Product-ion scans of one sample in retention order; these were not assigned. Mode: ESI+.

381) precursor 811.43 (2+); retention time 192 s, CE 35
m/z: 665.93 666.68 680.09 681.05 722.68 736.61 737.59 788.15 793.26 994.56 1065.52 1164.62 1165.60 1221.68
abundance: 100 87 592 136 122 999 167 186 76 59 90 159 111 69

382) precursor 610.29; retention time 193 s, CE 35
m/z: 195.02 236.23 365.28 366.27 368.20 396.50 397.36 398.40 436.29 448.27 449.29 577.35 578.34 592.25
abundance: 173 81 133 53 128 69 948 228 163 999 232 248 84 36

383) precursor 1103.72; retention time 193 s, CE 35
m/z: 485.40 486.35 607.38 632.38 647.45 665.28 666.32 667.37 892.44 893.39 1043.45 1044.54 1083.63 1084.73
abundance: 184 83 120 100 246 999 345 79 117 86 437 229 216 173

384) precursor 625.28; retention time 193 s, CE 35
m/z: 195.10 381.19 395.37 396.40 411.39 413.33 414.32 450.51 575.91 593.42 594.54 607.31 608.26 609.16
abundance: 62 159 224 37 35 523 146 39 40 98 52 999 338 36

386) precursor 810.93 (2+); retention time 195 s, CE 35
m/z: 665.83 666.67 679.83 680.65 722.63 728.04 736.66 737.52 788.21 1065.55 1164.56 1165.53 1221.66 1222.64
abundance: 135 147 385 449 170 63 999 208 216 121 215 132 97 60

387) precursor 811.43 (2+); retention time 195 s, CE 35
m/z: 666.09 680.04 680.97 722.73 736.70 737.65 788.09 789.19 793.33 1065.54 1164.61 1165.59 1221.68 1222.83
abundance: 139 489 59 143 999 121 226 76 54 63 156 137 61 53

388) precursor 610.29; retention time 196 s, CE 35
m/z: 195.21 236.24 365.40 366.33 368.28 397.26 398.26 399.38 436.17 437.32 448.31 449.32 577.34 578.32
abundance: 156 60 125 46 89 999 293 43 130 38 982 230 242 96

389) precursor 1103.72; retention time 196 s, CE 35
m/z: 485.34 486.37 607.40 647.34 665.31 666.41 892.30 893.38 1043.48 1044.56 1045.52 1083.55 1084.63 1085.69
abundance: 163 94 169 223 999 430 185 82 444 240 91 211 163 88

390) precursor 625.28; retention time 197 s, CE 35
m/z: 195.25 381.34 395.29 396.39 411.34 413.29 414.36 448.28 593.30 594.29 607.31 608.42 609.44
abundance: 37 73 168 34 62 485 127 37 98 79 999 382 42

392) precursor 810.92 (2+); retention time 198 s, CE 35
m/z: 666.06 680.05 681.11 722.67 727.73 736.73 737.98 788.17 793.71 1065.64 1066.62 1164.68 1165.56 1221.55
abundance: 178 485 136 182 53 999 44 138 63 104 43 158 88 73

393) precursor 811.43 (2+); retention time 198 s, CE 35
m/z: 666.12 680.08 722.49 723.35 736.35 737.08 738.14 788.17 793.71 1065.56 1164.61 1165.63 1221.62 1222.61
abundance: 249 920 137 138 999 953 147 217 148 125 376 181 181 116

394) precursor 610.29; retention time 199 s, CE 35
m/z: 195.03 236.27 365.30 366.24 368.32 397.22 398.29 434.38 436.21 448.27 449.30 450.35 577.35 578.39
abundance: 156 84 126 40 113 901 217 35 133 999 219 45 265 87

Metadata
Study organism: Solanum melongena
Mass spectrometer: LTQ-FT (Thermo Fisher Scientific)
Run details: tissue: peel of fruit; cultivar: Senryounigou; organism: Solanum melongena
Dataset: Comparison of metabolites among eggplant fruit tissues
